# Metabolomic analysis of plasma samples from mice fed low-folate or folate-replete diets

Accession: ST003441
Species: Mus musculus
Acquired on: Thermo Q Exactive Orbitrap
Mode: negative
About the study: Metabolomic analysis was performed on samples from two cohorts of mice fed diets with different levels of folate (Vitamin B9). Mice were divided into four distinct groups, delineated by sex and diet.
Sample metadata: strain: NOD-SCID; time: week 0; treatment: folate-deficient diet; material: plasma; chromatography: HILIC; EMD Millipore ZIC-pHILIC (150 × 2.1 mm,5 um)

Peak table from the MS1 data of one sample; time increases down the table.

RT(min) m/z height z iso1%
16.86 156.955 6.6e4 - -
16.90 121.030 2.1e5 - -
16.94 173.958 2.9e5 - -
16.94 180.959 1.1e5 - -
16.96 123.902 2.9e5 - -
16.96 114.936 8.0e4 - -
16.96 414.846 4.7e4 - -
17.04 123.902 3.0e5 - -
17.04 222.916 1.2e5 - -
17.04 114.936 7.5e4 - -
17.06 121.030 2.2e5 - -
17.06 336.869 4.2e4 - -
17.15 320.896 7.5e4 - -
17.17 139.007 1.5e5 - -
17.17 214.833 4.1e4 - -
17.19 314.887 9.3e4 1 18
17.19 205.833 4.6e4 - -
17.21 94.993 1.4e5 - -
17.25 123.902 3.0e5 - -
17.27 212.835 4.1e4 - -
17.31 204.914 1.4e5 - -
17.31 254.920 6.8e4 - -
17.39 154.960 6.8e4 - -
17.43 121.030 2.2e5 - -
17.43 178.935 4.1e4 - -
17.45 376.862 5.1e4 - -
17.49 354.880 4.2e4 - -
17.53 94.993 1.7e5 - -
17.55 96.978 1.3e5 - -
17.55 312.012 7.2e4 - -
17.55 377.984 5.9e4 - -
17.55 360.889 4.2e4 - -
17.57 244.906 1.2e5 - -
17.57 310.878 1.1e5 - -
17.57 246.930 1.0e5 - -
17.57 328.880 6.9e4 - -
17.57 312.902 4.6e4 - -
17.57 417.976 4.2e4 - -
17.59 169.099 9.2e4 - -
17.59 350.871 9.0e4 - -
17.59 394.852 4.3e4 - -
17.61 434.857 6.7e4 - -
17.61 291.896 4.6e4 - -
17.61 474.849 4.4e4 - -
17.61 418.867 4.1e4 - -
17.63 540.821 5.8e4 - -
17.63 351.891 4.8e4 - -
17.63 303.903 4.8e4 - -
17.63 375.870 4.8e4 - -
17.63 356.886 4.5e4 - -
17.63 344.878 4.3e4 - -
17.65 417.863 6.2e4 - -
17.65 331.895 6.1e4 - -
17.65 408.855 5.8e4 - -
17.65 355.873 4.4e4 - -
17.65 203.835 4.4e4 - -
17.65 495.836 4.1e4 - -
17.67 735.755 7.2e4 - -
17.67 127.898 6.8e4 - -
17.67 799.733 5.1e4 1 69
17.67 640.782 4.4e4 - -
17.69 123.902 4.2e5 - -
17.69 115.077 2.0e5 - -
17.69 196.867 8.5e4 - -
17.69 852.719 4.3e4 - -
17.71 182.965 9.5e4 - -
17.71 790.078 4.0e4 - -
17.73 82.974 2.0e5 - -
17.73 895.373 1.4e5 - -
17.73 966.018 9.7e4 - -
17.77 306.922 5.8e4 - -
17.79 860.721 1.1e5 - -
17.79 92.022 4.7e4 - -
17.81 838.063 3.6e5 - -
17.81 838.398 1.7e5 - -
17.81 114.936 1.3e5 - -
17.83 802.742 3.5e5 - -
17.83 124.972 3.3e5 - -
17.83 188.949 2.5e5 - -
17.83 162.905 2.1e5 - -
17.83 122.962 1.6e5 - -
17.83 237.933 1.5e5 - -
17.83 124.002 1.3e5 - -
17.83 180.971 1.2e5 - -
17.83 138.999 8.1e4 - -
17.83 150.963 7.8e4 - -
17.85 313.918 4.3e5 - -
17.85 931.697 3.6e5 1 59
17.85 719.266 3.0e5 - -
17.85 122.972 2.9e5 - -
17.85 389.878 2.7e5 - -
17.85 580.314 2.6e5 - -
17.85 860.052 2.5e5 - -
17.85 164.978 2.2e5 - -
17.85 100.002 1.8e5 - -
17.85 522.864 1.2e5 - -
17.85 402.885 1.0e5 - -
17.85 120.972 1.0e5 - -
17.85 334.736 1.0e5 - -
17.87 950.692 4.1e5 - -
17.87 334.880 3.5e5 - -
17.87 91.640 3.5e5 - -
17.87 256.927 3.2e5 - -
17.87 772.250 3.2e5 2 58
17.87 633.297 3.1e5 - -
17.87 121.030 3.1e5 - -
17.87 400.848 2.9e5 - -
17.87 303.910 2.6e5 - -
17.87 228.947 2.5e5 - -
17.87 162.969 2.3e5 - -
17.87 228.842 2.2e5 - -
17.87 683.443 2.1e5 - -
17.87 142.983 2.1e5 - -
17.87 983.677 1.9e5 - -
17.87 789.742 1.7e5 - -
17.87 898.210 1.6e5 - -
17.87 162.949 1.5e5 - -
17.87 588.837 1.3e5 - -
17.87 266.930 1.3e5 - -
17.87 315.903 1.3e5 - -
17.87 122.932 1.3e5 - -
17.87 294.771 1.1e5 - -
17.87 163.017 1.1e5 - -
17.87 162.945 9.8e4 - -
17.87 162.983 9.7e4 - -
17.87 400.658 9.2e4 - -
17.87 73.728 8.5e4 - -
17.87 76.200 7.9e4 - -
17.88 758.759 5.1e5 - -
17.88 480.853 4.0e5 - -
17.88 295.406 4.0e5 - -
17.88 277.925 3.5e5 - -
17.88 739.262 3.5e5 2 82
17.88 171.961 3.4e5 - -
17.88 560.318 3.0e5 - -
17.88 792.245 2.9e5 2 70
17.88 208.955 2.4e5 - -
17.88 314.919 2.4e5 - -
17.88 873.383 1.8e5 3 93
17.88 760.758 1.5e5 - -
17.88 158.989 1.0e5 - -
17.88 83.726 9.7e4 - -
17.90 416.900 4.2e5 - -
17.90 613.301 3.7e5 - -
17.90 188.931 3.5e5 - -
17.90 482.872 3.4e5 - -
17.90 754.087 2.9e5 - -
17.90 767.418 2.8e5 - -
17.90 666.282 2.7e5 2 100
17.90 141.982 2.1e5 - -
17.90 79.865 1.9e5 - -
17.90 362.892 1.7e5 - -
17.90 845.229 1.6e5 2 142
17.90 343.897 1.5e5 - -
17.90 692.786 1.4e5 - -
17.90 315.403 1.2e5 - -
17.90 527.330 1.2e5 - -
17.90 767.753 1.1e5 - -
17.90 79.864 1.1e5 - -
17.90 420.865 1.0e5 - -
17.90 323.906 1.0e5 - -
17.92 789.409 4.2e5 - -
17.92 207.954 4.1e5 - -
17.92 732.095 2.9e5 - -
17.92 103.414 1.8e5 - -
17.92 696.775 1.5e5 - -
17.92 183.984 1.5e5 - -
17.92 378.887 1.3e5 - -
17.92 416.843 1.2e5 - -
17.92 168.962 1.2e5 - -
17.92 100.219 1.2e5 - -
17.92 91.638 1.2e5 - -
17.92 222.915 9.3e4 - -
17.94 190.955 2.5e5 - -
17.94 162.951 2.4e5 - -
17.94 163.015 2.3e5 - -
17.94 296.920 2.3e5 - -
17.94 560.819 2.3e5 - -
17.94 156.955 2.2e5 - -
17.94 454.352 2.1e5 2 58
17.94 356.905 1.9e5 - -
17.94 878.214 1.8e5 - -
17.94 931.195 1.6e5 - -
17.94 165.974 1.4e5 - -
17.94 189.008 1.2e5 - -
17.94 244.964 1.1e5 - -
17.94 162.972 1.1e5 - -
17.94 85.752 8.7e4 - -
17.96 686.281 2.9e5 2 79
17.96 122.963 2.9e5 - -
17.96 182.989 2.7e5 - -
17.96 654.791 2.3e5 - -
17.96 944.026 1.5e5 - -
17.96 73.978 8.0e4 - -
17.96 82.087 6.9e4 - -
17.98 825.231 2.6e5 - -
17.98 185.976 1.1e5 - -
17.98 188.870 9.6e4 - -
17.98 206.047 9.2e4 - -
17.98 384.876 9.1e4 - -
17.98 377.984 8.2e4 - -
17.98 180.926 7.7e4 - -
17.98 334.732 7.3e4 - -
18.00 228.944 5.0e5 - -
18.00 134.973 3.0e5 - -
18.00 122.973 2.6e5 - -
18.00 228.839 1.4e5 - -
18.00 191.951 8.0e4 - -
18.00 328.880 7.1e4 - -
18.02 167.961 1.7e5 - -
18.02 94.982 6.2e4 - -
18.04 257.922 6.0e4 - -
18.06 122.963 2.0e5 - -
18.08 895.372 9.6e4 3 93
18.08 173.958 7.7e4 - -
18.08 262.908 7.0e4 - -
18.08 227.202 6.6e4 - -
18.11 286.917 1.0e5 - -
18.13 797.415 1.3e5 - -
18.13 816.743 9.5e4 - -
18.13 200.958 5.8e4 - -
18.13 878.710 5.5e4 - -
18.13 383.894 4.7e4 - -
18.15 763.761 1.2e5 - -
18.15 730.774 1.1e5 - -
18.15 783.757 8.5e4 - -
18.15 266.929 8.2e4 - -
18.15 852.715 5.4e4 - -
18.17 252.951 2.9e5 - -
18.17 808.757 1.6e5 - -
18.17 530.851 1.1e5 - -
18.17 624.809 9.0e4 - -
18.17 869.726 5.9e4 - -
18.17 748.763 5.6e4 - -
18.17 140.966 5.2e4 - -
18.17 830.053 4.3e4 - -
18.19 424.887 3.3e5 - -
18.19 339.900 2.7e5 - -
18.19 392.882 2.5e5 - -
18.19 359.896 2.2e5 - -
18.19 596.824 1.8e5 - -
18.19 490.859 1.7e5 - -
18.19 914.722 1.3e5 - -
18.19 551.828 1.3e5 - -
18.19 296.941 1.2e5 - -
18.19 710.778 1.1e5 - -
18.19 677.792 9.7e4 - -
18.19 604.811 9.6e4 - -
18.19 657.794 9.3e4 - -
18.19 693.766 9.2e4 - -
18.19 836.741 8.9e4 - -
18.19 620.786 8.9e4 - -
18.19 571.826 8.2e4 - -
18.19 640.782 7.9e4 - -
18.19 673.770 7.3e4 - -
18.19 543.841 6.9e4 - -
18.19 905.695 6.1e4 - -
18.19 832.712 5.8e4 - -
18.19 794.732 5.3e4 - -
18.19 722.786 5.1e4 - -
18.21 408.856 2.6e5 1 13
18.21 355.873 1.8e5 - -
18.21 840.706 1.5e5 1 13
18.21 375.870 1.3e5 - -
18.21 726.750 1.0e5 - -
18.21 156.944 8.4e4 - -
18.21 779.735 7.3e4 - -
18.21 746.748 7.3e4 - -
18.21 702.791 7.0e4 - -
18.21 799.731 6.7e4 1 51
18.21 787.722 6.5e4 - -
18.21 567.803 6.4e4 - -
18.21 317.922 5.9e4 - -
18.21 885.699 4.5e4 - -
18.21 580.851 4.4e4 - -
18.23 456.835 3.2e5 - -
18.23 522.807 1.9e5 - -
18.23 628.774 1.8e5 1 17
18.23 734.738 1.3e5 - -
18.23 145.986 1.2e5 - -
18.23 211.958 1.1e5 - -
18.23 368.921 9.0e4 - -
18.23 946.671 8.7e4 - -
18.23 587.799 8.0e4 - -
18.23 363.861 6.3e4 - -
18.23 807.718 5.7e4 - -
18.23 351.909 5.5e4 - -
18.23 668.765 4.6e4 - -
18.23 328.889 4.5e4 - -
18.23 277.930 4.4e4 - -
18.23 595.786 4.2e4 - -
18.25 562.801 1.3e5 - -
18.25 302.949 9.5e4 - -
18.25 116.929 8.6e4 - -
18.25 856.680 8.5e4 - -
18.25 681.757 6.8e4 - -
18.25 962.645 6.1e4 - -
18.25 701.753 6.0e4 - -
18.25 754.737 5.9e4 - -
18.25 648.770 5.7e4 - -
18.25 461.838 5.2e4 - -
18.25 575.790 4.2e4 - -
18.27 125.005 1.8e5 - -
18.27 106.994 1.5e5 - -
18.27 644.747 1.2e5 1 18
18.27 578.774 8.5e4 - -
18.27 750.714 8.3e4 1 32
18.27 262.956 7.9e4 - -
18.27 872.653 7.4e4 - -
18.27 603.773 5.3e4 - -
18.27 236.977 5.2e4 - -
18.27 284.899 5.0e4 - -
18.27 408.914 4.9e4 - -
18.27 656.756 4.5e4 - -
18.27 81.015 4.3e4 - -
18.29 432.817 3.9e5 - -
18.29 123.902 3.8e5 - -
18.29 472.809 2.3e5 - -
18.29 196.985 1.6e5 - -
18.29 538.781 1.5e5 - -
18.29 424.830 8.4e4 1 26
18.29 477.812 6.5e4 - -
18.29 766.688 6.1e4 - -
18.29 293.904 5.6e4 - -
18.29 288.896 5.0e4 - -
18.29 888.626 4.7e4 - -
18.29 469.825 4.7e4 - -
18.29 474.807 4.7e4 - -
18.29 583.777 4.3e4 - -
18.31 594.748 7.4e4 - -
18.31 660.721 7.3e4 - -
18.31 434.815 6.5e4 - -
18.31 352.869 5.9e4 - -
18.31 782.661 5.7e4 - -
18.33 200.942 4.3e5 - -
18.33 180.933 8.5e4 - -
18.33 227.932 7.9e4 - -
18.33 485.799 4.5e4 - -
18.33 493.786 4.4e4 - -
18.33 296.902 4.2e4 - -
18.35 448.791 2.9e5 1 8
18.35 206.912 2.6e5 - -
18.35 488.783 1.8e5 - -
18.35 140.940 1.7e5 - -
18.35 131.013 1.5e5 - -
18.35 125.900 1.3e5 - -
18.35 554.756 1.2e5 - -
18.35 368.843 8.6e4 - -
18.35 676.697 6.2e4 1 42
18.35 490.781 5.6e4 - -
18.35 798.636 5.4e4 1 36
18.35 222.892 5.2e4 - -
18.37 366.845 4.8e5 - -
18.37 382.819 3.9e5 - -
18.37 194.908 2.2e5 - -
18.37 384.817 1.0e5 - -
18.37 230.931 8.3e4 - -
18.37 158.950 6.5e4 - -
18.37 304.870 6.4e4 - -
18.37 610.724 6.1e4 - -
18.37 161.960 6.1e4 - -
18.37 82.975 5.0e4 - -
18.37 572.728 4.2e4 - -
18.37 509.760 4.1e4 - -
18.39 246.904 1.8e5 - -
18.39 570.730 1.3e5 - -
18.39 586.704 1.1e5 1 19
18.39 164.959 6.5e4 - -
18.39 814.609 5.0e4 1 40
18.39 522.729 4.5e4 - -
18.39 172.917 4.5e4 - -
18.39 98.949 4.0e4 - -
18.41 222.924 4.9e5 - -
18.41 398.793 3.3e5 - -
18.41 464.765 2.5e5 1 8
18.41 74.968 1.7e5 - -
18.41 162.948 1.5e5 - -
18.41 504.757 1.5e5 - -
18.41 328.850 1.3e5 - -
18.41 320.844 1.2e5 - -
18.41 520.731 1.0e5 - -
18.41 482.736 7.3e4 - -
18.41 243.906 7.2e4 - -
18.41 536.705 6.6e4 - -
18.41 238.898 6.4e4 - -
18.41 141.974 5.2e4 - -
18.41 309.878 4.3e4 - -
18.41 325.851 4.2e4 - -
18.43 358.800 4.7e5 1 4
18.43 292.828 4.2e5 - -
18.43 216.916 2.4e5 - -
18.43 480.738 1.9e5 - -
18.43 414.767 1.8e5 - -
18.43 172.926 1.7e5 - -
18.43 374.774 1.6e5 - -
18.43 156.914 1.5e5 - -
18.43 336.818 1.4e5 - -
18.43 294.826 1.2e5 - -
18.43 97.984 1.1e5 - -
18.43 400.791 1.0e5 - -
